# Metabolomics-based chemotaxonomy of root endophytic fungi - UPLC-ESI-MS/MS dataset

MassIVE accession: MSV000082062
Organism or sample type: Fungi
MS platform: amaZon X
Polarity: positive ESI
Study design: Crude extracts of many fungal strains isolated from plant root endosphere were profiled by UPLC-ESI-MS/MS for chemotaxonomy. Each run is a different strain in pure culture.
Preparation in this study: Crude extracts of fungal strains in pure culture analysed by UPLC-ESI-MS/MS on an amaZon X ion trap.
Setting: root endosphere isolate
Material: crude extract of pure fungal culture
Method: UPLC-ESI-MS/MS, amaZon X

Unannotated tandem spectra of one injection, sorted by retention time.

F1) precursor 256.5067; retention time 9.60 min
ProductMz | rel. int.
:-: | :-:
135.0854 | 0.26
137.9890 | 0.05
139.0838 | 0.06
151.1777 | 0.14
155.0842 | 0.15
158.0829 | 0.05
162.9908 | 0.19
170.1465 | 0.05
185.0073 | 0.08
195.1297 | 0.10
199.1281 | 0.09
212.1782 | 0.09
213.1427 | 0.20
219.0479 | 0.13
219.2227 | 0.08
227.0534 | 0.14
227.2462 | 0.13
235.1467 | 0.12
237.1870 | 1.00
237.9592 | 0.07

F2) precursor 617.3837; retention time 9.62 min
ProductMz | rel. int.
:-: | :-:
201.1148 | 0.05
214.1610 | 0.06
232.0710 | 0.18
261.1964 | 0.38
277.1052 | 0.05
283.1519 | 0.07
299.1982 | 0.09
317.0651 | 0.08
317.3226 | 0.07
318.2682 | 0.07
335.1944 | 0.11
386.2426 | 0.17
387.2375 | 0.06
401.2492 | 0.06
453.2325 | 0.14
454.3524 | 0.04
471.2493 | 0.24
499.3291 | 0.17
526.3335 | 0.04
529.1718 | 0.13
573.2430 | 0.08
581.2576 | 0.05
583.2086 | 0.07
598.2965 | 0.06
599.2801 | 0.36
600.2397 | 1.00
601.2247 | 0.52
602.1989 | 0.09

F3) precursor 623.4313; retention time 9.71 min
ProductMz | rel. int.
:-: | :-:
351.0972 | 0.07
369.1300 | 0.31
370.0862 | 0.06
410.2340 | 0.06
423.1454 | 1.00
424.1240 | 0.07
441.1996 | 0.16
477.2006 | 0.41
479.2065 | 0.11
495.2119 | 0.29
496.2675 | 0.07
508.2163 | 0.06
539.0053 | 0.05
551.1445 | 0.54
552.2016 | 0.23
553.2271 | 0.06
569.1912 | 0.52
570.0742 | 0.16
581.6560 | 0.05
587.1199 | 0.04
605.1279 | 0.06
607.4062 | 0.05
621.4280 | 0.04

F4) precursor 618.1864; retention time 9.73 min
ProductMz | rel. int.
:-: | :-:
201.0473 | 0.06
328.9590 | 0.05
401.1392 | 0.17
499.3884 | 0.06
529.1749 | 0.22
530.1396 | 0.05
583.1782 | 0.06
599.3372 | 0.06
600.3090 | 0.11
601.2196 | 1.00
602.1888 | 0.17

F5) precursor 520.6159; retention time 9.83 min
ProductMz | rel. int.
:-: | :-:
184.0518 | 0.27
502.2675 | 1.00
503.3108 | 0.34
504.2669 | 0.05

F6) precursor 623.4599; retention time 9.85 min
ProductMz | rel. int.
:-: | :-:
262.9938 | 0.05
349.1376 | 0.35
419.1678 | 0.19
423.1340 | 0.10
456.4217 | 0.07
469.1176 | 0.17
477.1616 | 0.05
495.2265 | 0.05
551.1738 | 0.09
569.2362 | 0.08
604.2365 | 0.07
605.2441 | 0.07
621.3721 | 1.00

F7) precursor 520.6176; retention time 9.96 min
ProductMz | rel. int.
:-: | :-:
184.0772 | 0.27
266.1009 | 0.16
279.1750 | 0.06
281.2575 | 0.09
321.1814 | 0.06
332.1390 | 0.09
335.2072 | 0.13
337.2693 | 0.07
356.3204 | 0.28
367.1373 | 0.06
379.2905 | 0.08
395.2880 | 0.07
405.2832 | 0.11
416.2025 | 0.06
425.4435 | 0.06
432.2106 | 0.06
433.2716 | 0.06
448.4056 | 0.11
451.4190 | 0.11
459.2921 | 0.06
483.2207 | 0.07
485.3329 | 0.05
501.2022 | 0.18
502.2918 | 1.00
503.3101 | 0.62
503.5360 | 0.11
504.3432 | 0.17
509.6984 | 0.05

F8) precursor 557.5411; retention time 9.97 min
ProductMz | rel. int.
:-: | :-:
223.1046 | 0.06
265.2083 | 0.07
279.1746 | 0.08
299.2199 | 0.07
325.1779 | 0.05
339.1454 | 0.05
349.2345 | 0.05
387.3507 | 0.05
395.3526 | 0.05
397.3613 | 0.06
409.2536 | 0.09
413.3428 | 0.05
415.3478 | 0.08
419.2945 | 0.05
423.3565 | 0.09
429.3995 | 0.04
433.2882 | 0.05
451.3626 | 0.05
459.3265 | 0.08
487.3738 | 0.07
503.3745 | 0.16
504.5489 | 0.08
521.4309 | 1.00
522.4022 | 0.39
539.3848 | 0.95
539.8126 | 0.05
540.4058 | 0.38
555.2007 | 0.04

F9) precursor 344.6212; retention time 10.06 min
ProductMz | rel. int.
:-: | :-:
102.0946 | 0.54
120.1038 | 1.00
121.1066 | 0.14
240.1731 | 0.05
282.3054 | 0.12
300.3000 | 0.87
301.2581 | 0.21

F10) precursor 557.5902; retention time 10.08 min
ProductMz | rel. int.
:-: | :-:
171.1310 | 0.08
227.2402 | 0.10
229.1542 | 0.08
243.2207 | 0.08
244.0632 | 0.08
251.0540 | 0.09
326.2212 | 0.09
327.0880 | 0.14
353.1675 | 0.95
366.1322 | 0.14
414.3003 | 0.12
431.0223 | 0.12
453.2374 | 0.11
494.4089 | 0.11
512.2408 | 0.23
513.0942 | 0.14
520.3865 | 0.08
521.3490 | 0.26
525.0164 | 0.31
526.0199 | 0.36
526.3655 | 0.09
538.2695 | 0.82
538.9803 | 0.74
539.3568 | 1.00
539.7791 | 0.09
540.2828 | 0.74
541.3036 | 0.31
547.6808 | 0.08

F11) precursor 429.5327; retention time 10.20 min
ProductMz | rel. int.
:-: | :-:
161.0661 | 0.10
175.0660 | 0.07
176.0500 | 0.35
177.0449 | 0.06
247.1506 | 1.00
248.1473 | 0.12
340.2084 | 0.05
383.2588 | 0.08
411.3860 | 0.08

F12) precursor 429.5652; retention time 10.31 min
ProductMz | rel. int.
:-: | :-:
161.0913 | 0.06
175.0576 | 0.08
176.0818 | 0.27
177.0778 | 0.05
247.1628 | 1.00
248.1519 | 0.16
317.3270 | 0.04
340.1332 | 0.07
367.0402 | 0.05
383.2063 | 0.10
409.3275 | 0.04
410.2671 | 0.69
411.2813 | 0.30
412.3021 | 0.18
413.2325 | 0.07
